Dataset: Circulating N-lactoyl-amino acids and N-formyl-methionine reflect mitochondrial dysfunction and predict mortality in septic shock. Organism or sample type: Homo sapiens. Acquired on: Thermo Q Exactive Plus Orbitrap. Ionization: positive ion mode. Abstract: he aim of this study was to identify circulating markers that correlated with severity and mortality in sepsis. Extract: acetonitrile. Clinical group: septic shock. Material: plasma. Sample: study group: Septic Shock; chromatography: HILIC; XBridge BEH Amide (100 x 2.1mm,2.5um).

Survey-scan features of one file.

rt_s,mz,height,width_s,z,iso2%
228,761.302,1.5e5,11,1,-
228,150.112,1.4e5,5,-,-
228,392.100,1.3e5,5,-,-
228,387.325,1.3e5,5,-,-
228,555.309,1.2e5,5,-,-
228,299.258,1.2e5,7,-,-
228,536.123,1.0e5,8,-,-
228,187.096,1.0e5,7,-,-
228,89.035,7.7e4,19,-,-
228,254.113,7.3e4,5,-,-
228,280.118,7.0e4,5,-,-
228,123.079,6.8e4,20,-,-
228,148.043,6.6e4,14,-,-
228,353.089,6.3e4,8,-,-
228,112.076,6.2e4,18,-,-
228,305.149,5.7e4,7,-,-
229,531.309,9.4e5,6,1,-
229,492.316,5.6e5,7,1,-
229,120.044,3.4e5,5,-,-
229,534.107,3.4e5,8,1,32
229,283.111,2.9e5,11,2,-
229,401.210,2.5e5,10,-,-
229,248.149,1.7e5,8,-,-
229,138.055,1.6e5,16,-,-
229,421.160,1.5e5,6,-,-
229,180.102,1.5e5,12,-,-
229,588.373,1.2e5,5,-,-
229,638.234,1.1e5,10,-,-
229,482.192,8.6e4,13,-,-
229,279.159,6.8e4,24,-,-
229,362.084,6.4e4,5,-,-
229,279.232,5.5e4,13,-,-
229,705.839,5.2e4,5,-,-
229,432.241,4.6e4,5,-,-
231,274.118,7.7e5,6,1,-
231,124.087,6.2e5,64,-,-
231,146.117,4.0e5,8,-,-
231,246.043,4.0e5,7,-,-
231,299.139,3.4e5,40,1,-
231,570.320,3.4e5,6,1,-
231,70.198,3.2e5,4,-,-
231,264.053,2.6e5,7,-,-
231,269.138,2.5e5,6,-,-
231,269.175,1.2e5,6,-,-
231,308.017,1.1e5,6,-,-
231,100.021,1.1e5,6,-,-
231,388.251,9.7e4,7,-,-
231,497.272,9.7e4,7,-,-
231,235.075,8.8e4,5,-,-
231,347.221,8.4e4,5,-,-
231,198.862,6.7e4,12,-,-
231,357.278,5.8e4,5,-,-
231,227.175,4.6e4,8,-,-
232,143.107,5.5e5,7,-,-
232,309.133,4.3e5,6,1,-
232,360.967,4.3e5,6,-,-
232,118.065,3.1e5,7,-,-
232,100.112,2.9e5,23,-,-
232,166.072,2.8e5,13,-,-
232,167.045,2.4e5,6,-,-
232,125.096,1.9e5,7,-,-
232,355.113,1.6e5,6,-,-
232,144.044,1.5e5,5,-,-
232,442.316,1.4e5,7,-,-
232,161.117,1.4e5,6,-,-
232,206.117,1.3e5,8,-,-
232,338.087,1.3e5,5,-,-
232,689.367,1.0e5,5,-,-
232,347.185,1.0e5,6,-,-
232,154.061,9.6e4,8,-,-
232,423.193,9.4e4,7,-,-
232,413.069,8.7e4,12,-,-
232,326.160,7.6e4,5,-,-
232,598.322,7.5e4,5,-,-
232,157.948,6.8e4,5,-,-
232,209.117,6.3e4,7,-,-
232,97.101,4.9e4,5,-,-
232,196.865,4.7e4,12,-,-
233,137.046,8.9e5,8,1,-
233,727.835,8.1e5,7,1,-
233,530.104,7.7e5,6,1,-
233,298.115,5.6e5,7,1,-
233,74.757,5.4e5,6,-,-
233,70.198,4.2e5,5,-,-
233,646.415,3.7e5,6,1,-
233,652.732,3.6e5,6,-,-
233,360.069,3.5e5,6,1,-
233,331.115,3.1e5,7,-,-
233,834.318,3.0e5,8,1,-
233,528.316,2.8e5,6,-,-
233,257.226,2.7e5,6,-,-
233,206.150,2.6e5,5,-,-
233,659.834,2.4e5,7,-,-
233,337.142,2.4e5,13,-,-
233,651.371,2.3e5,6,1,-
233,645.818,2.3e5,6,-,-
233,588.999,2.3e5,5,2,-
233,452.300,1.9e5,6,-,-
233,586.358,1.7e5,5,-,-
233,556.312,1.6e5,8,-,-
233,75.055,1.5e5,77,-,-
233,498.269,1.5e5,7,-,-
233,275.114,1.5e5,6,-,-
233,533.272,1.4e5,5,-,-
233,269.088,1.4e5,8,-,-
233,629.388,1.4e5,6,1,-
233,399.325,1.3e5,10,-,-
233,572.379,1.2e5,7,-,-
233,408.179,1.1e5,11,-,-
233,735.849,1.1e5,6,-,-
233,310.092,1.0e5,7,-,-
233,750.839,1.0e5,6,-,-
233,417.336,9.8e4,5,-,-
233,381.315,9.6e4,7,-,-
233,561.266,9.3e4,6,-,-
233,505.906,9.3e4,6,-,-
233,74.756,8.7e4,7,-,-
233,611.378,7.1e4,5,-,-
233,347.089,7.0e4,5,-,-
233,300.057,6.4e4,5,-,-
233,222.076,6.2e4,6,-,-
233,701.845,5.4e4,5,-,-
233,295.122,5.2e4,6,-,-
233,345.002,5.1e4,12,-,-
233,713.880,4.7e4,6,-,-
234,290.112,4.9e5,9,2,-
234,332.074,2.7e5,5,-,-
234,841.276,2.7e5,9,1,-
234,287.100,2.6e5,15,-,-
234,579.216,2.5e5,9,1,-
234,500.358,2.2e5,6,-,-
234,698.231,2.1e5,7,1,-
234,529.294,1.8e5,6,-,-
234,173.128,1.7e5,14,-,-
234,720.214,1.7e5,6,-,-
234,348.048,1.4e5,5,-,-
234,319.129,1.4e5,5,-,-
234,482.228,1.3e5,6,-,-
234,445.121,1.3e5,6,-,-
234,490.300,1.2e5,6,-,-
234,277.216,1.1e5,7,-,-
234,710.377,1.0e5,7,1,-
234,549.266,9.0e4,7,-,-
234,106.065,7.7e4,6,-,-
234,863.259,6.7e4,6,-,-
234,133.052,6.6e4,5,-,-
234,856.300,6.5e4,5,-,-
234,142.061,6.4e4,22,-,-
234,476.166,6.3e4,6,-,-
234,288.119,5.2e4,5,-,-
234,188.092,4.8e4,20,-,-
234,291.110,4.5e4,5,-,-
234,132.044,4.4e4,5,-,-
235,122.081,7.9e5,17,-,-
235,168.065,6.5e5,7,1,-
235,431.181,4.0e5,6,1,-
235,186.112,2.0e5,9,-,-
235,263.139,1.9e5,7,-,-
235,757.286,1.3e5,12,-,-
235,191.048,1.3e5,5,-,-
235,376.269,1.2e5,7,-,-
235,128.933,8.6e4,26,-,-
235,363.237,5.7e4,5,-,-
235,343.005,5.3e4,11,-,-
235,301.060,4.9e4,13,-,-
237,263.103,7.9e5,6,1,-
237,152.071,4.6e5,7,-,-
237,173.165,3.3e5,6,-,-
237,224.128,1.6e5,6,-,-
237,300.180,1.6e5,7,-,-
237,450.284,1.1e5,5,-,-
237,332.160,5.2e4,9,-,-
237,150.055,4.5e4,6,-,-
238,80.948,4.7e5,18,-,-
238,174.112,4.4e5,6,-,-
238,285.084,2.3e5,6,-,-
238,82.945,1.8e5,18,-,-
238,96.922,1.2e5,17,-,-
238,238.071,1.2e5,10,-,-
238,416.592,9.4e4,6,-,-
238,208.118,5.8e4,6,-,-
238,505.294,5.8e4,5,-,-
238,498.342,5.2e4,5,-,-
238,241.105,4.7e4,6,-,-
239,183.069,3.6e5,8,-,-
239,159.027,9.9e4,4,-,-
239,205.050,9.3e4,7,-,-
239,275.106,7.7e4,21,-,-
239,311.146,6.4e4,6,-,-
239,113.029,5.2e4,5,-,-
239,297.088,4.9e4,5,-,-
239,195.087,4.8e4,12,-,-
240,542.289,2.7e5,6,1,-
240,104.992,1.2e5,15,-,-
240,73.076,1.1e5,7,-,-
240,666.255,9.1e4,5,-,-
240,534.197,8.6e4,5,-,-
240,608.202,8.1e4,9,-,-
242,244.154,7.1e5,6,1,-
242,302.196,3.0e5,10,1,-
242,466.301,1.1e5,6,-,-
242,633.255,1.1e5,11,1,-
242,189.087,1.0e5,9,-,-
242,471.256,5.8e4,6,-,-
242,158.154,4.4e4,7,-,-
243,176.037,2.7e5,7,-,-
243,197.078,2.7e5,6,-,-
243,157.076,1.1e5,5,-,-
243,211.069,4.8e4,5,-,-
243,670.411,4.6e4,7,-,-
244,159.092,7.1e5,7,-,-
244,587.286,5.7e5,8,1,-
244,249.061,5.4e5,7,-,-
244,132.081,2.5e5,7,-,-
244,176.128,2.5e5,8,-,-
244,448.305,1.8e5,6,1,-
244,130.065,1.6e5,8,-,-
244,817.340,1.3e5,8,-,-
244,462.197,1.2e5,6,-,-
244,409.186,1.2e5,5,-,-
244,196.108,1.1e5,7,-,-
244,467.152,8.4e4,6,-,-
244,170.060,7.6e4,5,-,-
244,265.035,7.5e4,5,-,-
244,517.330,6.3e4,7,-,-
244,648.429,4.8e4,5,-,-
245,560.306,8.1e5,7,1,-
245,146.060,5.0e5,8,-,-
245,565.261,4.1e5,6,1,-
245,781.268,3.6e5,8,1,21
245,708.359,2.6e5,6,1,-
245,779.855,2.3e5,6,-,-
245,304.212,1.9e5,9,-,-
245,166.156,1.8e5,5,-,-
245,536.181,1.7e5,6,-,-
245,291.047,1.4e5,6,-,-
245,120.124,1.2e5,8,-,-
245,206.095,1.2e5,6,-,-
245,261.089,1.1e5,6,-,-
245,757.270,9.5e4,5,-,-
245,519.115,8.8e4,6,-,-
245,758.276,8.7e4,8,-,-
245,117.057,8.0e4,8,-,-
245,87.055,7.9e4,14,-,-
245,605.296,6.3e4,11,-,-
245,115.054,5.6e4,5,-,-
245,142.065,4.6e4,5,-,-
246,190.086,7.6e5,7,1,-
246,144.081,6.0e5,8,-,-
246,758.569,5.0e5,15,1,-
246,275.073,4.1e5,6,-,-
246,474.342,2.7e5,6,-,-
246,760.584,2.6e5,15,1,-
246,786.600,2.5e5,15,1,24
246,229.154,2.5e5,8,-,-
246,93.070,2.1e5,7,-,-
246,98.060,1.7e5,8,-,-
246,119.073,1.7e5,7,-,-
246,158.117,1.5e5,9,-,-
246,385.219,1.3e5,7,-,-
246,475.133,1.3e5,8,-,-
246,416.300,1.3e5,6,-,-
246,784.583,1.3e5,15,1,-
246,477.213,1.2e5,13,-,-
246,587.244,1.1e5,5,-,-
246,436.122,8.9e4,5,-,-
246,163.086,8.8e4,8,-,-
246,386.238,8.8e4,6,-,-
246,408.179,8.6e4,15,-,-
246,568.207,8.4e4,3,-,-
246,164.038,7.7e4,6,-,-
246,732.553,7.1e4,15,-,-
246,142.086,6.7e4,12,-,-
246,315.993,6.4e4,6,-,-
246,495.160,6.3e4,14,-,-
246,244.063,6.0e4,6,-,-
246,155.082,4.9e4,14,-,-
246,130.123,4.6e4,8,-,-
248,167.083,1.0e6,7,-,-
248,666.385,9.3e5,6,1,-
248,91.054,8.1e5,6,1,-
248,313.096,4.9e5,8,-,-
248,668.400,4.3e5,7,1,-
248,207.113,3.7e5,7,-,-
248,77.038,3.0e5,7,-,-
248,247.048,2.5e5,7,-,-
248,253.056,2.4e5,8,-,-
248,782.568,2.4e5,15,1,-
248,397.111,2.1e5,8,-,-
248,763.318,1.9e5,12,1,-
248,102.046,1.8e5,7,-,-
248,198.062,1.7e5,6,-,-
248,148.076,1.7e5,7,-,-
248,280.121,1.5e5,7,-,-
248,79.054,1.4e5,7,-,-
248,314.149,1.4e5,14,-,-
248,261.095,1.3e5,7,-,-
248,105.070,1.1e5,9,-,-
248,305.163,1.0e5,9,-,-
248,353.170,1.0e5,9,-,-
248,74.023,9.0e4,7,-,-
248,302.103,8.6e4,5,-,-
248,174.055,8.6e4,6,-,-
248,807.571,8.6e4,19,-,-
248,808.582,8.6e4,18,-,-
248,339.133,8.4e4,6,-,-
248,104.062,8.1e4,7,-,-
248,170.092,7.2e4,8,-,-
248,326.085,6.3e4,21,-,-
248,199.180,6.1e4,53,-,-
248,508.311,6.0e4,7,-,-
248,93.021,5.9e4,37,-,-
248,183.102,5.8e4,6,-,-
248,534.233,5.6e4,6,-,-
248,464.285,5.5e4,7,-,-
249,578.338,9.4e5,6,1,-
249,94.065,7.0e5,7,-,-
249,451.135,6.8e5,10,1,-
249,503.120,5.9e5,10,-,-
249,136.076,5.5e5,7,-,-
249,114.091,5.4e5,94,-,-
249,319.069,4.7e5,6,-,-
249,794.468,4.7e5,7,1,-
249,622.364,4.1e5,6,1,-
249,86.060,4.1e5,7,-,-
249,651.371,4.0e5,7,1,16
249,446.192,3.4e5,5,-,-
249,85.028,2.9e5,7,-,-
249,160.097,2.9e5,6,-,-
249,765.333,2.7e5,12,-,-
249,234.167,1.9e5,6,-,-
249,115.075,1.9e5,6,-,-
249,505.117,1.8e5,12,-,-
249,673.352,1.8e5,7,1,-
249,275.124,1.6e5,6,-,-
249,130.097,1.4e5,8,-,-
249,482.192,1.3e5,6,-,-
249,810.600,1.2e5,16,1,-
249,536.123,1.1e5,8,-,-
249,762.303,1.0e5,14,-,-
249,173.081,1.0e5,7,-,-
249,74.071,1.0e5,7,-,-
249,117.114,9.0e4,19,-,-
249,214.143,8.4e4,12,-,-
249,236.171,8.4e4,5,-,-
249,834.317,7.8e4,9,-,-
249,125.090,5.2e4,28,-,-
249,163.133,5.1e4,8,-,-
249,112.087,4.9e4,10,-,-
250,664.368,7.1e5,7,1,-
250,654.228,5.4e5,13,1,10
250,644.400,4.3e5,6,1,-
250,339.166,2.6e5,5,-,-
250,130.050,2.1e5,7,-,-
250,676.210,1.9e5,10,1,-
250,516.273,1.7e5,7,-,-
250,399.325,1.5e5,8,-,-
250,417.336,1.2e5,7,-,-
250,381.315,1.0e5,5,-,-
250,226.024,9.8e4,9,-,-
250,546.323,9.6e4,9,-,-
250,613.299,7.6e4,6,-,-
250,473.118,7.2e4,10,-,-
250,200.139,6.3e4,13,-,-
250,203.053,6.1e4,12,-,-
250,317.161,5.8e4,28,-,-
250,191.085,5.5e4,8,-,-
250,418.143,5.5e4,24,-,-
250,270.006,4.9e4,8,-,-
250,773.281,4.5e4,8,-,-
251,472.326,7.0e5,7,1,-
251,87.100,3.8e5,6,-,-
251,632.363,2.5e5,9,1,-
251,226.082,2.0e5,9,-,-
251,424.269,2.0e5,7,1,-
251,268.009,1.4e5,10,-,-
251,607.312,1.3e5,9,-,-
251,629.389,1.0e5,8,-,-
251,495.240,9.4e4,7,-,-
251,256.118,7.9e4,6,-,-
251,712.281,7.7e4,5,-,-
252,268.090,2.2e5,6,-,-
252,149.019,2.1e5,10,-,-
252,326.146,1.9e5,7,-,-
252,766.336,1.5e5,10,1,-
252,323.160,9.5e4,7,-,-
252,780.551,8.3e4,20,-,-
252,414.285,6.8e4,7,-,-
252,117.066,4.4e4,21,-,-
253,132.096,9.4e5,7,-,-
253,133.099,4.9e5,4,1,-
253,304.161,3.7e5,6,-,-
253,489.299,2.2e5,7,-,-
253,173.128,2.0e5,7,-,-
253,311.117,2.0e5,6,-,-
253,451.214,1.8e5,6,-,-
253,223.020,1.7e5,8,-,-
253,132.118,1.7e5,12,-,-
253,217.068,1.6e5,8,-,-
253,361.139,1.6e5,4,-,-
